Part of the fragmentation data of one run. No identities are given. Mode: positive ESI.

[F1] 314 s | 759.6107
184.0736=230
683.5536=11
701.5594=999
759.6107=210

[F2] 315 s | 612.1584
207.0340=138
223.0634=296
266.9955=85
281.0504=943
297.0838=604
299.0634=83
355.0699=999
371.1001=58
595.1392=247
612.1662=883

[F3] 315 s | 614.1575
281.0499=805
282.0493=430
283.0505=999
297.0833=376
299.0819=624
355.0667=458
356.0668=255
357.0677=836
555.1726=428
597.1321=694

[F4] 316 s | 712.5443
184.0723=161
529.4806=68
540.4713=67
653.4805=74
664.4694=141
665.4666=45
695.5062=71
701.5608=480
702.5597=74
712.5342=999

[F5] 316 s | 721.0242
101.1075=151
184.0729=78
500.4867=140
518.4927=126
519.4956=92
616.1727=549
617.1796=233
621.3445=163
622.3503=999
691.4904=90

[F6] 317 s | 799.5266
149.0231=38
184.0736=16
217.1576=24
219.1739=38
279.1598=16
391.2857=125
392.2884=113
444.2152=17
782.5023=16
799.5302=999

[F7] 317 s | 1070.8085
450.5110=57
621.3480=80
679.3845=106
679.4113=50
680.3571=44
680.3990=215
680.4265=82
711.5399=43
724.5226=70
1070.8131=999

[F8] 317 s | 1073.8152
643.3299=59
664.4680=91
665.4702=76
683.5798=26
723.5388=999
724.5545=196
726.5688=34
823.4995=29
1013.6113=32
1073.8107=844

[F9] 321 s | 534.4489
88.0740=12
88.1141=128
106.0868=185
165.0905=99
397.0449=14
429.3678=13
439.1423=15
493.2195=25
517.2232=10
534.4487=999

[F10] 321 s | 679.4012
59.0634=47
184.0734=134
185.0769=43
186.0779=22
617.1875=6
618.1863=13
619.1854=36
621.3472=46
679.3917=999

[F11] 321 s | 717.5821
184.0727=338
528.4688=58
528.4902=22
616.1719=29
652.4656=43
664.4560=28
711.5148=54
711.5420=177
712.5718=34
717.5862=999

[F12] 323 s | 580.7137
88.1142=367
165.0895=218
431.3910=768
451.1994=125
527.4737=140
527.4941=161
545.4818=287
563.3323=190
563.4553=163
580.7122=999

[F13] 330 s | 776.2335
223.0637=97
281.0511=242
341.0182=201
355.0703=500
371.1020=580
429.0896=296
445.1206=326
503.1084=226
741.1974=242
776.2315=999

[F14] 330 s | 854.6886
149.0212=170
184.0740=210
391.2873=999
429.3677=232
447.3529=351
577.5137=169
753.5347=201
754.5311=173
755.5532=185
836.6179=263

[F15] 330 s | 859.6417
184.0719=19
413.2680=999
469.3306=152
469.3631=80
599.5043=21
731.5397=24
749.5153=16
752.5135=20
777.5270=32
828.9912=23

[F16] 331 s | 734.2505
184.0714=27
616.1764=999
638.1568=23
674.2286=175
730.5460=13
734.2530=83

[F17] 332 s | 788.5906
184.0723=145
599.5010=33
730.5386=999
788.5901=305

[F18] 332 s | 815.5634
184.0729=21
219.1746=295
233.1891=139
609.2663=19
632.4789=20
752.5170=14
757.5522=39
798.5419=69
802.5197=13
815.5608=999

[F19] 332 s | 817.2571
59.0628=46
179.1063=118
184.0722=101
219.1742=250
470.2302=87
632.3242=42
688.3977=69
730.5327=999
800.5215=216
817.2628=646

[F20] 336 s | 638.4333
88.1132=243
223.0503=11
271.2069=14
279.1152=14
335.1780=23
453.1196=32
509.1863=109
565.2468=80
621.3120=536
638.4343=999

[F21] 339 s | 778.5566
146.9824=92
573.4871=206
595.4702=777
719.4633=999

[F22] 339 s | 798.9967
149.0227=207
167.0361=117
184.0718=602
391.2658=134
391.2837=999
392.2849=224
613.5201=56
614.0394=392
794.5195=255

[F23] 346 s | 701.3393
184.0737=999

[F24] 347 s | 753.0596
184.0736=694
542.4916=181
619.4764=107
666.4838=196
703.5730=744
704.5824=275
725.5533=999
726.5566=195
743.4609=102
753.0547=264

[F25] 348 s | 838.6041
184.0735=111
577.5161=33
578.5190=157
780.5522=999
838.6037=317

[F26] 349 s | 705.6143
86.0983=16
125.0008=42
184.0739=999
185.0771=548
186.0787=272
687.5710=92
703.3292=38

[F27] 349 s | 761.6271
184.0740=242
502.3299=14
703.5748=999
761.6235=287

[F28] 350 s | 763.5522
184.0738=539
502.3273=100
578.5220=107
616.1754=168
622.4957=690
703.5757=597
704.5751=206
705.5814=999
744.5408=71
744.5593=121

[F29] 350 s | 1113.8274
184.0733=27
703.5781=73
704.5833=55
705.5710=26
706.5355=42
726.5352=24
744.5519=29
782.5704=150
783.5743=30
1113.8307=999

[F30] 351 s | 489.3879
131.0841=67
149.0965=49
165.0928=66
177.0915=206
191.1425=81
233.1483=59
359.2976=47
373.3022=77
411.3645=50
429.3723=999

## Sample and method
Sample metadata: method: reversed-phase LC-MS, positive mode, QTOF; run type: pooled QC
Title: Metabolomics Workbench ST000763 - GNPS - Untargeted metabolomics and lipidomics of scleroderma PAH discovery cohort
